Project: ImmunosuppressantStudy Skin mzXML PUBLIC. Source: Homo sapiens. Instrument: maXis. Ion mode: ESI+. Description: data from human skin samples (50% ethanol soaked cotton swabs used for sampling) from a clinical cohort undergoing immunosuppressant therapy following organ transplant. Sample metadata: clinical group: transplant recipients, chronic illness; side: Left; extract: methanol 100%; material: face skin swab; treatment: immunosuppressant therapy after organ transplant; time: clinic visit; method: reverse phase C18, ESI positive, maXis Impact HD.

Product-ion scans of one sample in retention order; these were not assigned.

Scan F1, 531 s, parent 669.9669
101.0752 | 6 / 173.1533 | 14 / 211.1438 | 5 / 249.1096 | 6 / 261.1388 | 5 / 283.1252 | 6 / 283.2560 | 5 / 311.2163 | 5 / 335.1669 | 5 / 338.3756 | 5 / 342.2145 | 6 / 371.2344 | 9 / 372.2432 | 5 / 389.2467 | 5 / 429.2779 | 10 / 438.2816 | 5 / 545.3671 | 6 / 563.3889 | 7 / 621.4198 | 7 / 659.4637 | 6 / 668.4499 | 6 / 669.9661 | 100

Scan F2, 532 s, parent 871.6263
87.0426 | 16 / 115.0766 | 16 / 117.0908 | 100 / 157.1244 | 13 / 159.1337 | 16 / 175.1312 | 43 / 186.1254 | 13 / 231.1628 | 14 / 233.1727 | 22 / 251.1861 | 24 / 255.1620 | 16 / 291.2177 | 16 / 371.2419 | 18 / 447.2965 | 22 / 505.3263 | 15 / 559.4007 | 14 / 563.3837 | 16 / 564.3761 | 14 / 679.4573 | 15 / 853.5771 | 15 / 854.5910 | 12 / 867.6844 | 14

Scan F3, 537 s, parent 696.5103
100.1147 | 45 / 163.0738 | 46 / 173.1546 | 100 / 175.1320 | 81 / 182.0865 | 45 / 203.1508 | 50 / 214.1616 | 45 / 223.0503 | 48 / 229.0806 | 51 / 278.1385 | 46 / 289.1050 | 56 / 292.2184 | 46 / 311.1363 | 48 / 323.1334 | 48 / 371.2402 | 52 / 429.2805 | 71 / 485.3374 | 56 / 503.3135 | 44 / 601.4105 | 44 / 603.4007 | 51 / 693.5412 | 64 / 694.4556 | 60

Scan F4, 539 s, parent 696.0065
115.1145 | 33 / 116.1162 | 22 / 117.0924 | 50 / 156.0962 | 16 / 173.1521 | 100 / 174.1566 | 18 / 175.1341 | 21 / 231.1947 | 42 / 233.1725 | 34 / 251.1668 | 21 / 255.1591 | 17 / 306.9736 | 15 / 308.0562 | 15 / 311.2149 | 19 / 369.2703 | 19 / 371.2403 | 40 / 387.2710 | 16 / 503.3537 | 17 / 511.2122 | 17 / 543.3852 | 19 / 693.4630 | 21 / 694.4694 | 29

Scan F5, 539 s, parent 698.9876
100.9593 | 5 / 115.1096 | 9 / 117.0882 | 9 / 165.1255 | 5 / 173.1119 | 5 / 173.1518 | 27 / 181.0822 | 7 / 237.1560 | 6 / 249.2044 | 7 / 251.1195 | 5 / 255.1579 | 7 / 299.0802 | 5 / 328.1319 | 6 / 360.2099 | 6 / 369.2640 | 7 / 370.2561 | 7 / 415.2082 | 7 / 417.2201 | 10 / 429.2851 | 8 / 617.4276 | 6 / 679.4493 | 13 / 698.9893 | 100

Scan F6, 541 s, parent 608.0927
96.0187 | 52 / 117.0882 | 100 / 175.1344 | 75 / 176.1342 | 62 / 207.0636 | 54 / 213.1077 | 52 / 233.1699 | 55 / 253.2128 | 52 / 291.2206 | 61 / 298.3445 | 72 / 311.2569 | 70 / 337.1646 | 68 / 387.2311 | 68 / 389.2492 | 71 / 447.2914 | 75 / 503.3225 | 59 / 505.3326 | 62 / 546.3629 | 52 / 563.3781 | 58 / 576.5003 | 64 / 605.4429 | 97 / 606.4484 | 81

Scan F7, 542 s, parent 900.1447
107.9661 | 31 / 117.0888 | 100 / 157.1237 | 38 / 175.1327 | 52 / 194.0831 | 27 / 215.1416 | 31 / 233.1754 | 95 / 291.2144 | 47 / 313.1965 | 24 / 317.8851 | 29 / 331.2025 | 28 / 349.2634 | 34 / 389.2552 | 38 / 505.3327 | 29 / 547.0053 | 26 / 563.3831 | 29 / 615.4940 | 29 / 621.4152 | 28 / 679.4633 | 39 / 764.5630 | 30 / 765.5421 | 24 / 795.5428 | 33

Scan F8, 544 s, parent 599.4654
315.1558 | 6 / 317.1731 | 36 / 318.1752 | 7 / 411.3616 | 100 / 412.3661 | 26 / 413.3709 | 5

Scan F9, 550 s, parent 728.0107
115.1126 | 10 / 117.0917 | 12 / 173.1530 | 20 / 174.1552 | 13 / 215.1710 | 10 / 231.1968 | 16 / 238.0031 | 11 / 250.2460 | 10 / 262.2505 | 29 / 280.2621 | 11 / 292.2182 | 10 / 313.1958 | 11 / 371.2390 | 10 / 387.2760 | 10 / 427.2297 | 10 / 429.2799 | 10 / 530.8670 | 10 / 545.3817 | 16 / 564.3883 | 11 / 617.4261 | 9 / 725.5900 | 29 / 728.0100 | 100

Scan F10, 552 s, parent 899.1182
87.0441 | 100 / 88.0476 | 16 / 117.0924 | 19 / 145.0877 | 22 / 163.0770 | 12 / 170.0354 | 11 / 203.1286 | 14 / 206.1362 | 11 / 233.1752 | 11 / 249.1069 | 10 / 249.1572 | 11 / 261.1685 | 24 / 319.2126 | 15 / 399.2451 | 15 / 417.2474 | 17 / 533.3301 | 17 / 534.3368 | 11 / 707.4556 | 14 / 881.5634 | 11 / 895.6332 | 11 / 896.6714 | 18 / 899.1237 | 11

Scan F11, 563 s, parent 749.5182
118.0944 | 8 / 123.0758 | 9 / 124.0875 | 10 / 127.0757 | 9 / 223.1303 | 8 / 233.1752 | 13 / 239.1252 | 12 / 255.2308 | 20 / 269.2476 | 16 / 305.1741 | 10 / 309.2792 | 33 / 310.2831 | 9 / 363.1902 | 11 / 493.2737 | 22 / 494.2755 | 13 / 533.3831 | 23 / 534.3795 | 10 / 687.5502 | 9 / 709.4011 | 9 / 747.4941 | 9 / 747.6303 | 10 / 749.5162 | 100

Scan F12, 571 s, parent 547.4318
100.1124 | 7 / 149.1339 | 6 / 263.1606 | 100 / 264.1647 | 17 / 298.3488 | 12 / 545.4188 | 5 / 547.4322 | 22

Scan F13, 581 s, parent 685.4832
117.0901 | 97 / 118.0934 | 34 / 175.1322 | 47 / 181.0831 | 58 / 197.0761 | 61 / 223.0889 | 39 / 231.1559 | 36 / 233.1716 | 63 / 291.2185 | 45 / 314.2023 | 34 / 325.1553 | 36 / 371.2464 | 50 / 380.7690 | 35 / 399.2179 | 39 / 403.2453 | 59 / 411.3555 | 42 / 561.4459 | 59 / 584.3864 | 35 / 682.5706 | 51 / 683.4802 | 61 / 683.5299 | 100 / 683.9504 | 36

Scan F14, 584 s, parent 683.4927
87.0449 | 63 / 115.0744 | 99 / 117.0908 | 100 / 123.0429 | 64 / 175.1301 | 86 / 233.1781 | 63 / 256.2307 | 62 / 269.2534 | 58 / 284.2570 | 60 / 313.2008 | 62 / 371.2413 | 53 / 385.2348 | 58 / 389.2509 | 59 / 429.2811 | 54 / 438.2786 | 64 / 447.2829 | 70 / 505.3316 | 52 / 551.3341 | 78 / 552.3369 | 60 / 563.3732 | 68 / 671.1135 | 53 / 681.5575 | 68

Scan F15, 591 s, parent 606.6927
123.1157 | 7 / 153.0533 | 6 / 195.1194 | 7 / 255.1210 | 10 / 255.2278 | 13 / 267.0000 | 5 / 283.2613 | 7 / 285.0089 | 5 / 299.1215 | 7 / 303.0199 | 7 / 305.1315 | 5 / 325.3134 | 7 / 349.1203 | 7 / 355.0734 | 12 / 365.2754 | 6 / 401.0048 | 7 / 405.2942 | 5 / 418.9869 | 6 / 491.4512 | 6 / 603.3319 | 7 / 604.5089 | 5 / 606.6900 | 100

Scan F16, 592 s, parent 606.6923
97.0677 | 9 / 127.1164 | 13 / 139.0811 | 8 / 147.0601 | 7 / 150.1333 | 7 / 153.0511 | 9 / 157.0983 | 8 / 175.1320 | 7 / 227.1978 | 7 / 254.1014 | 9 / 255.2281 | 9 / 269.2927 | 10 / 285.0066 | 8 / 295.1297 | 8 / 323.1443 | 10 / 344.9139 | 10 / 349.1580 | 9 / 355.0638 | 11 / 355.1635 | 9 / 489.0472 | 7 / 604.4011 | 12 / 606.6918 | 100
